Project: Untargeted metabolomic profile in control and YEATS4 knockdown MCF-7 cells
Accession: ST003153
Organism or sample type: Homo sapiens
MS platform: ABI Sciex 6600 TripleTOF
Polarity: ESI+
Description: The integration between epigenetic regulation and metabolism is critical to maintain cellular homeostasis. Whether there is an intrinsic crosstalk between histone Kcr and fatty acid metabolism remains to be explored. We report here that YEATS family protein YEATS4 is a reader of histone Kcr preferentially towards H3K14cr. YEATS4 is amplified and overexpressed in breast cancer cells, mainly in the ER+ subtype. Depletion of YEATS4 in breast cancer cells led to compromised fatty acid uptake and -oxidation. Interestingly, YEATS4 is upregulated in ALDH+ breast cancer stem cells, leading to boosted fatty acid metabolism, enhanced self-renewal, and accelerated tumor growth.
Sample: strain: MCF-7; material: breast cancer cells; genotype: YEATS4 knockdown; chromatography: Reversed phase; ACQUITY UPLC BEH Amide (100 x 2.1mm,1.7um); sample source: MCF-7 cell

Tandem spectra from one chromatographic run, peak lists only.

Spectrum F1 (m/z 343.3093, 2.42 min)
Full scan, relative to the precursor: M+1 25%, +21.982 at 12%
70.0675 (41) 95.0873 (41) 183.1797 (54) 240.2394 (999)

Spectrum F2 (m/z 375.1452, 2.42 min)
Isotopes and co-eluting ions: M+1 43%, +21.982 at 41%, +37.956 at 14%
57.0371 (127) 83.0741 (127) 97.0695 (254) 135.0651 (127) 136.9630 (127) 140.0376 (127) 148.0299 (127) 148.9666 (636) 155.0744 (127) 155.9805 (127)
183.1797 (254) 184.0671 (127) 192.0591 (127) 194.1056 (127) 197.2273 (127) 240.2394 (999) 243.0970 (509) 249.2068 (127) 252.1729 (127) 273.9454 (109)
276.2274 (109) 277.3169 (109) 277.7641 (109) 281.0364 (109) 284.1312 (127) 285.1199 (127) 286.1151 (127) 301.1555 (127) 302.1368 (127) 311.1709 (127)
329.2074 (127) 339.1055 (127) 347.1338 (127) 357.1259 (381) 358.2129 (127) 363.1131 (127)

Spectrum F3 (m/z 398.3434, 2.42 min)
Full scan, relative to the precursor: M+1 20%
60.0814 (125) 85.0299 (999) 219.2146 (40) 339.2660 (47) 398.3408 (537)

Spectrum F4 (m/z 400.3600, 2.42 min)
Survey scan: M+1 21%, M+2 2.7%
60.0814 (93) 85.0312 (999) 341.2855 (70) 400.3601 (364)

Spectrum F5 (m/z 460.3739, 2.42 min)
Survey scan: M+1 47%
60.0836 (49) 85.0312 (677) 239.2515 (49) 341.2777 (143) 400.3601 (999) 460.3767 (81)

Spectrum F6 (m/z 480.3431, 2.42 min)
72.9505 (130) 81.0689 (130) 86.1011 (261) 98.9226 (130) 104.1118 (130) 165.0586 (261) 183.9279 (130) 184.0805 (391) 195.0054 (130) 206.1241 (130)
215.1965 (130) 226.0567 (130) 233.2937 (130) 269.2508 (130) 283.1821 (130) 285.2599 (130) 286.1151 (130) 288.0200 (130) 293.1996 (130) 303.1074 (130)
311.2726 (261) 316.1389 (130) 324.1577 (130) 339.2738 (521) 347.3747 (112) 357.0781 (130) 357.1790 (130) 363.0703 (130) 382.1203 (130) 384.3130 (130)
421.2662 (261) 428.1506 (261) 445.3341 (130) 460.3888 (261) 462.0851 (130) 480.3457 (999)

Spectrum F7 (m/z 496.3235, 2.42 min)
49.0135 (139) 71.9612 (139) 72.9133 (139) 85.0960 (139) 86.0985 (277) 111.0612 (139) 111.9338 (139) 131.9683 (139) 134.8838 (139) 148.8963 (139)
184.0824 (999) 198.9442 (139) 224.1422 (139) 272.7163 (139) 295.1376 (139) 307.8800 (139) 324.2868 (139) 327.2571 (139) 339.2634 (139) 347.8306 (139)
355.2242 (139) 388.8723 (139) 390.0788 (139) 393.2968 (139) 412.9999 (139) 416.0787 (139) 419.2323 (277) 422.3082 (277) 423.1490 (139) 425.2968 (139)
429.6815 (139) 430.7718 (139) 432.2022 (139) 435.2402 (139) 437.2186 (139) 452.3877 (277)

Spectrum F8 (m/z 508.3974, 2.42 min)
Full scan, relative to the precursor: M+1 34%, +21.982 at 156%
80.9449 (26) 81.0499 (26) 85.0377 (26) 86.1037 (26) 104.1118 (267) 125.0043 (26) 127.1631 (26) 166.0676 (26) 181.0347 (52) 184.0843 (52)
185.9155 (26) 189.1487 (26) 218.0198 (26) 225.9617 (26) 231.1372 (26) 240.1066 (78) 250.1528 (26) 251.8271 (26) 279.2511 (26) 281.7531 (26)
282.8653 (26) 286.6978 (26) 292.7762 (52) 324.9451 (26) 339.3100 (26) 365.6966 (26) 367.2974 (26) 371.7848 (26) 396.3294 (26) 404.1568 (26)
420.0297 (26) 423.0016 (26) 428.1302 (26) 445.0999 (26) 496.4802 (52) 508.4002 (999)

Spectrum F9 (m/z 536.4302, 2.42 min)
43.0183 (57) 73.0478 (57) 104.1075 (85) 147.0705 (180) 184.0843 (85) 221.0913 (142) 223.0641 (57) 240.1196 (57) 281.0576 (999) 299.0788 (57)
324.3931 (57) 326.9876 (57) 341.0311 (114) 371.1158 (57) 415.0530 (218) 503.1252 (280) 508.3939 (363) 511.0432 (57) 536.4303 (539)

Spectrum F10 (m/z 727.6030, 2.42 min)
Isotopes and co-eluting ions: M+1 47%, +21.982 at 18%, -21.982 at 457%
74.0917 (70) 135.9927 (70) 147.0602 (70) 184.0786 (350) 205.8659 (70) 206.8046 (70) 221.0892 (70) 246.2428 (70) 265.8372 (70) 281.0647 (350)
286.8596 (70) 297.0916 (70) 307.2294 (70) 315.3896 (70) 318.1360 (70) 336.0148 (70) 358.3406 (140) 371.3270 (70) 377.2050 (70) 385.1813 (70)
386.0534 (70) 415.0588 (140) 447.9567 (70) 476.5493 (140) 493.0916 (70) 499.0858 (70) 502.7880 (70) 503.1190 (70) 507.1430 (70) 523.9976 (70)
534.5181 (70) 535.4120 (70) 536.4401 (280) 544.5297 (70) 668.5350 (349) 727.6089 (999)

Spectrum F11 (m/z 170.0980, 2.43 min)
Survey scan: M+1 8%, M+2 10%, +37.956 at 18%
56.0511 (42) 81.0474 (74) 82.0550 (57) 83.0638 (482) 93.0482 (379) 110.0741 (999) 134.0657 (53) 143.0673 (53)

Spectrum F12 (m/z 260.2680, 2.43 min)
40.0338 (186) 53.0516 (186) 55.0550 (186) 69.0723 (186) 71.9266 (186) 81.0461 (186) 82.0589 (371) 83.0651 (186) 93.0523 (371) 98.9799 (557)
105.9077 (186) 110.0726 (999) 111.1353 (186) 119.9160 (186) 134.0706 (371) 135.0830 (186) 136.9351 (186) 137.9846 (186) 143.0573 (186) 146.0734 (186)
153.0544 (186) 162.0678 (186) 168.0421 (186) 170.1052 (186) 178.1588 (186) 197.0103 (159) 198.1284 (159) 198.9977 (159) 199.1980 (159) 209.0357 (371)
212.7604 (186) 216.0570 (186) 223.9340 (186) 235.8055 (186) 242.1426 (371) 250.8913 (186)
